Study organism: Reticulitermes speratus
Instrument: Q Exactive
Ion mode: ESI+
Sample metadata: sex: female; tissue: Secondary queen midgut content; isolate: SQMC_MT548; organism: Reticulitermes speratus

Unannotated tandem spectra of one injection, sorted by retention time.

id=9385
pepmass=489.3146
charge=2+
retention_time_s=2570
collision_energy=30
ProductMz;RA
72.8462;4
73.0293;11
74.0802;5
78.6991;5
80.0552;15
87.0449;13
89.0606;100
91.5902;7
91.5951;7
102.0678;6
115.0758;5
115.8712;5
123.6406;5
124.0811;11
131.0707;7
133.0863;75
134.0891;6
134.1100;5
149.1175;9
177.1132;26
196.7009;6
204.3791;6
211.1231;5
327.2526;9
400.9046;6
782.8567;6

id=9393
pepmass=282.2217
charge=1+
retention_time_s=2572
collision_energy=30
ProductMz;RA
52.9143;4
90.0690;4
112.8968;6
151.0289;6
221.1828;5
225.0428;7
282.2218;100

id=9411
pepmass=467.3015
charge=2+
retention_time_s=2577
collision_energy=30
ProductMz;RA
68.6476;4
71.9062;5
73.0291;8
80.0552;11
80.2365;5
85.1016;6
87.0447;13
88.6930;5
89.0605;100
91.5924;10
95.0655;5
102.0682;11
107.0704;6
133.0862;72
134.0901;10
149.1176;11
155.0999;9
177.1124;27
212.3066;5
221.1387;8
231.8248;5
245.4547;6
251.4234;5

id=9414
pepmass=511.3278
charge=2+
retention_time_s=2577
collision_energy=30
ProductMz;RA
74.0986;12
87.0814;13
87.7797;12
89.0604;100
91.5947;53
133.0866;65
133.7647;12
149.1174;16
162.4187;14
177.1127;16
263.0743;12
315.4037;12
326.6623;15
428.0858;13
847.3636;15

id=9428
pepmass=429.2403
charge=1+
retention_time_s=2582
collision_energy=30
ProductMz;RA
63.8723;30
67.0085;37
70.1282;33
70.7256;28
74.2090;36
83.3592;40
91.5947;75
272.4458;35
327.0793;100

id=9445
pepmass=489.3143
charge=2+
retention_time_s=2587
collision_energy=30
ProductMz;RA
73.0656;5
80.0555;5
87.0447;19
89.0605;100
91.5907;12
92.7308;6
101.5320;5
102.0681;13
124.0810;12
131.0699;7
133.0863;79
134.0896;6
164.9493;5
167.3942;6
172.4412;5
177.1122;26
209.4697;6
221.1395;10
226.0842;5
283.1758;6
327.2522;8
382.1284;7
563.7830;7
837.3699;7

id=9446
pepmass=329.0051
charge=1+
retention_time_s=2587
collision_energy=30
ProductMz;RA
98.9847;100
159.0420;11
174.9926;7
184.9699;14
227.0159;10

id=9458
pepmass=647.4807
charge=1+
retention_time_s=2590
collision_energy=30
ProductMz;RA
59.8930;74
160.9518;86
177.8673;82
274.1001;83
506.5913;100
639.6400;99

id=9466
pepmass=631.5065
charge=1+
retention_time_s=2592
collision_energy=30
ProductMz;RA
148.9894;27
170.9084;26
187.8530;27
240.0791;30
265.1783;100
307.8720;25
631.5065;75

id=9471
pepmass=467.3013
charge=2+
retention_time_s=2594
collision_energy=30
ProductMz;RA
65.6050;5
73.0292;15
80.0553;10
80.9481;6
87.0448;15
89.0605;100
91.5932;31
93.0232;6
102.0687;6
117.0912;7
124.0816;10
133.0862;81
149.1182;7
155.0993;5
177.1125;28
220.0960;5
283.1758;6
288.6963;6
336.2613;6
356.5713;7
471.7536;7
488.0241;6
698.9894;6
791.4752;7
933.3856;7

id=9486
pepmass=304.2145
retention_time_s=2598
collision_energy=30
ProductMz;RA
69.0707;28
111.1174;100
112.1207;8
199.1695;7

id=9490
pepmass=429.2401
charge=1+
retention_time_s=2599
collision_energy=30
ProductMz;RA
50.0538;39
52.9780;44
80.0790;45
130.9860;52
172.9096;54
307.1100;48
327.0779;100
370.9946;59
401.8026;51

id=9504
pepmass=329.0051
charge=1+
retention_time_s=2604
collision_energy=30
ProductMz;RA
98.9848;100
114.8940;3
159.0421;15
174.9926;8
176.9891;3
184.9692;13
227.0169;7

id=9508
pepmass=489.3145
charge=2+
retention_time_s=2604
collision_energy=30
ProductMz;RA
73.0290;12
73.0655;5
80.0552;8
85.5597;5
87.0447;19
89.0604;100
91.5897;8
91.5956;10
99.4528;5
102.0681;12
107.0713;7
124.0816;9
131.0705;5
133.0863;77
134.0893;7
149.1183;8
155.0993;9
161.4445;4
177.1125;30
199.1259;5
207.0207;4
327.2519;8
328.2534;5
441.4472;5
463.9732;5
474.5178;5

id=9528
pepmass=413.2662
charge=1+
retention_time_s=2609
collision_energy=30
ProductMz;RA
59.0300;9
147.8850;11
186.9363;12
199.9029;12
210.9724;15
211.2137;11
226.9675;26
251.0037;86
269.0139;100
311.0612;55
413.2634;23

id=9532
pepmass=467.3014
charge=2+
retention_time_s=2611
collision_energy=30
ProductMz;RA
73.0293;11
73.0656;5
80.0551;9
86.6164;5
87.0446;10
89.0605;100
91.5914;8
102.0680;8
107.0709;5
109.9650;4
124.0809;9
133.0863;76
144.6031;5
149.1180;14
155.0984;6
177.1125;36
194.2155;5
221.1366;7
221.5029;5
265.0576;5
274.5789;5
392.3364;6
440.1696;5

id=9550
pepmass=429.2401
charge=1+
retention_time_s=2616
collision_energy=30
ProductMz;RA
60.9532;44
68.9648;38
74.0963;39
265.1351;48
327.0789;100

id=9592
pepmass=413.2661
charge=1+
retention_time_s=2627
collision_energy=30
ProductMz;RA
70.9408;8
74.0311;8
97.0067;9
116.0101;8
141.9927;9
192.9617;9
208.9568;10
210.9721;11
226.9668;26
251.0029;82
269.0141;100
287.0262;11
301.1425;12
311.0612;79
344.2308;12
413.2664;19

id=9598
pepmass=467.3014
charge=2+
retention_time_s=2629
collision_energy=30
ProductMz;RA
67.4463;4
73.0291;9
73.0654;5
77.1286;5
80.0554;7
87.0446;19
89.0606;100
91.5926;23
100.0227;6
102.0682;10
106.1395;5
107.0709;7
124.0813;10
133.0864;86
149.1181;11
155.0998;8
177.1124;29
199.1273;7
200.3961;6
246.0034;6
850.7857;6
883.2512;7

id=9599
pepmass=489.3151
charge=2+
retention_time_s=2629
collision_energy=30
ProductMz;RA
73.0290;8
85.5693;6
87.0449;14
89.0606;91
91.5926;24
98.5068;6
102.0680;10
124.0818;12
127.0325;6
131.0698;7
132.3123;7
133.0865;100
149.1176;8
150.5952;8
155.0991;12
175.9355;8
177.1128;29
226.4351;8
274.6469;7
294.6510;7
800.4927;7

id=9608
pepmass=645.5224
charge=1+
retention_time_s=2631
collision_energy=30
ProductMz;RA
81.9300;28
82.0766;31
93.1022;27
265.1784;100
447.7164;28
645.5187;88

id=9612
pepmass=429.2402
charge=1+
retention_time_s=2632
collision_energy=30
ProductMz;RA
69.1640;20
91.4344;18
91.5940;100
325.4094;19
358.3677;21

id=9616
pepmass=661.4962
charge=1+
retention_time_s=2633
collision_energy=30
ProductMz;RA
50.0587;64
66.0434;69
87.0767;80
146.0433;76
159.9058;87
288.8724;100
325.6829;81
466.0877;85
501.4949;84

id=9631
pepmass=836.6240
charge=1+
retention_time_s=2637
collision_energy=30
ProductMz;RA
81.0705;58
121.1022;46
333.9840;51
466.8395;48
573.7887;54
576.5067;100
604.5414;83
656.9474;45
674.1385;50
705.5374;51

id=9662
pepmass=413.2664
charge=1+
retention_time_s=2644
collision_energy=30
ProductMz;RA
55.9716;7
58.0774;6
63.9255;7
117.8653;9
190.8496;10
226.9671;25
251.0041;64
269.0136;100
287.0253;14
310.8009;8
311.0594;51
413.2630;14

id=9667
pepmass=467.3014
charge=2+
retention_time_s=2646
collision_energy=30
ProductMz;RA
73.0292;16
80.0554;10
87.0450;20
89.0606;100
90.2609;5
91.5944;12
102.0680;13
112.5003;6
112.8963;6
119.0075;6
124.0816;11
133.0864;86
149.1178;7
177.1125;30
183.5836;6
201.7211;6
221.1391;13
503.2700;6
503.3733;7
854.4902;8

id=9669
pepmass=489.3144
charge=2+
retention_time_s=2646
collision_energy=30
ProductMz;RA
70.6333;6
73.0291;12
80.0552;12
87.0448;19
89.0605;100
91.5919;46
112.8959;7
127.1356;6
133.0864;69
149.1174;9
155.0979;10
177.1129;25
199.1254;6
327.2563;7
335.1241;7
393.1364;7
401.3928;7
475.3246;8

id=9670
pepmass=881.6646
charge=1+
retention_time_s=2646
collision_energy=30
ProductMz;RA
74.9609;72
297.7350;90
382.7352;85
403.2491;95
531.2706;95
877.9152;100

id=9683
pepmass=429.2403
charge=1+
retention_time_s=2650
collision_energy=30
ProductMz;RA
137.9388;48
165.2056;49
263.8083;43
271.7785;46
327.0792;100

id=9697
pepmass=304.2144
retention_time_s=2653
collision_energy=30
ProductMz;RA
69.0706;29
111.1174;100
112.1207;8
199.1695;7

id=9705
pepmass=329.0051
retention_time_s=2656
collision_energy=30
ProductMz;RA
98.9847;100
159.0417;11
174.9921;10
176.9891;5
184.9695;16
227.0167;4

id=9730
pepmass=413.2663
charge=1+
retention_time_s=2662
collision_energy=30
ProductMz;RA
74.9544;9
132.8457;9
147.8953;9
208.9565;15
226.9673;31
240.9489;11
251.0027;85
269.0135;100
287.0250;13
311.0611;61
332.0611;10

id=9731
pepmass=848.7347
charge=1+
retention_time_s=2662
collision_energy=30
ProductMz;RA
67.0551;33
69.0705;37
81.0707;52
91.9367;28
95.0861;59
109.1018;33
331.6712;25
527.6403;25
589.5192;47
603.5327;100
604.5414;34
676.0208;32
794.5134;28

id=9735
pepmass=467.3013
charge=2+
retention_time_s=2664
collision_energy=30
ProductMz;RA
73.0289;7
80.0553;9
87.0447;13
89.0606;100
91.5905;13
91.5964;11
102.0681;10
107.0711;10
124.0815;9
129.0115;6
131.1061;5
133.0860;78
149.1178;14
155.0991;8
155.2209;6
172.2948;7
177.1128;26
181.9823;6
199.1246;8
212.1352;6
556.4229;8
829.0756;7
915.1690;7

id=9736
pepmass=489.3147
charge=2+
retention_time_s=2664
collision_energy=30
ProductMz;RA
70.8987;7
73.0289;12
87.0451;13
89.0606;100
91.5925;16
102.0681;9
133.0863;85
142.4923;8
149.1176;10
151.1427;8
155.0993;10
177.1128;34
327.2552;13
378.3162;8
436.8169;8
635.1545;8

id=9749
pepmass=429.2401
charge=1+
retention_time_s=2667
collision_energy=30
ProductMz;RA
68.9569;30
96.0434;36
327.0789;100
340.9156;37

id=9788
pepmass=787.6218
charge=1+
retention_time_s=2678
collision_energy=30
ProductMz;RA
126.9078;79
158.9815;100
184.0745;96
426.1908;88
523.0488;82

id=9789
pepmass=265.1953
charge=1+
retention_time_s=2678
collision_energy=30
ProductMz;RA
59.0502;8
78.9978;8
84.9605;100
87.0448;11
97.0082;53
102.9709;19
112.8964;10
120.9811;4
127.0733;21
139.0550;19
139.0728;25
145.0177;23
149.0237;11
163.0281;62
181.0387;10
181.1021;7
205.0749;25
223.0853;6

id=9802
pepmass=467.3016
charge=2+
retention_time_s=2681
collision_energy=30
ProductMz;RA
68.6604;6
72.8628;6
73.0290;9
73.0654;8
74.8000;6
80.0557;7
80.2943;6
87.0448;12
89.0606;100
91.5945;12
96.6811;5
102.0679;8
118.3334;6
124.0813;12
130.3414;7
133.0865;89
149.1176;23
174.0879;7
177.1126;29
178.1133;6
199.1249;7
209.1691;7
335.8742;7
389.8353;7
612.7316;8

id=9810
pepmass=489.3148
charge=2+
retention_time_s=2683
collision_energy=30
ProductMz;RA
73.0294;8
75.3817;7
79.3409;6
80.0553;15
87.0449;12
89.0604;100
90.0636;9
91.5948;18
94.6362;6
98.1426;7
102.0681;13
107.0706;9
114.9381;7
118.0170;8
124.0809;13
133.0862;90
149.1172;16
167.2919;7
177.1126;25
178.2873;7
211.3759;8
213.4167;8
249.8200;7
327.2534;11
566.6608;9
574.1309;8
756.6787;10
909.3762;9

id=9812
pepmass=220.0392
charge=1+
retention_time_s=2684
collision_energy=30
ProductMz;RA
59.0501;32
87.0449;61
90.0322;28
90.9772;100
99.0449;32
99.9324;31
103.0397;50
103.9001;26
115.0760;36
118.9436;29
136.9530;37
153.9565;35
205.1591;84

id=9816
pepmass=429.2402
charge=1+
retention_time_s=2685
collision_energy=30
ProductMz;RA
177.9651;33
260.3090;34
327.0777;100
338.3940;33

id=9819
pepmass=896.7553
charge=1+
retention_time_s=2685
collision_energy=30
ProductMz;RA
67.0549;59
69.0709;37
71.0858;37
81.0706;100
83.0860;47
95.0859;62
97.1014;62
109.0842;44
109.1015;98
238.0127;37
390.6889;43
658.5345;40

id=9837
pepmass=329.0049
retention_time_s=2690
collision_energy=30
ProductMz;RA
98.9848;100
159.0423;16
174.9921;11
176.9896;5
184.9693;19
227.0165;8

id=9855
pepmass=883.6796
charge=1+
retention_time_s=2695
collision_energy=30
ProductMz;RA
178.8255;74
224.0538;77
423.6705;100
555.5638;96
611.3864;95
642.4117;99
661.2296;90

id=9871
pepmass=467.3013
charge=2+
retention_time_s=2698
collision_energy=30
ProductMz;RA
66.2760;5
73.0289;10
87.0448;17
89.0605;100
90.0636;6
91.5953;14
102.0681;14
124.0813;13
131.0703;7
133.0862;94
134.1440;5
149.1175;18
150.2232;6
164.1051;6
174.8741;5
177.1123;35
199.1253;7
221.1385;12
327.2017;7
330.9856;6
350.5471;6

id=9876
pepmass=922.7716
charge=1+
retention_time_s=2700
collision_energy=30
ProductMz;RA
67.0548;46
69.0709;37
79.0550;26
81.0704;74
83.0865;55
95.0861;37
97.1022;40
109.1019;100
121.8318;35
185.2071;37
227.1295;35
609.5662;42
646.0181;33
762.6222;34

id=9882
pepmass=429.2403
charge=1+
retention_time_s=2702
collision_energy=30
ProductMz;RA
52.1078;9
64.6466;10
76.5258;11
91.5920;100
95.9069;11
169.8053;11
196.6909;11
327.0786;25

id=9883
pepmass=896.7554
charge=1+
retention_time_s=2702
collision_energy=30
ProductMz;RA
95.0860;89
373.7056;92
504.8385;76
617.9063;90
619.2911;82
665.0672;100
699.4272;90

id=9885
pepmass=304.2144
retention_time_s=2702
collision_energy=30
ProductMz;RA
69.0707;31
111.1175;100
112.1208;7
199.1697;6

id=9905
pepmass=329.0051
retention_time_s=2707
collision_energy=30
ProductMz;RA
98.9848;100
159.0415;13
174.9927;10
176.9897;6
184.9698;21
227.0162;9
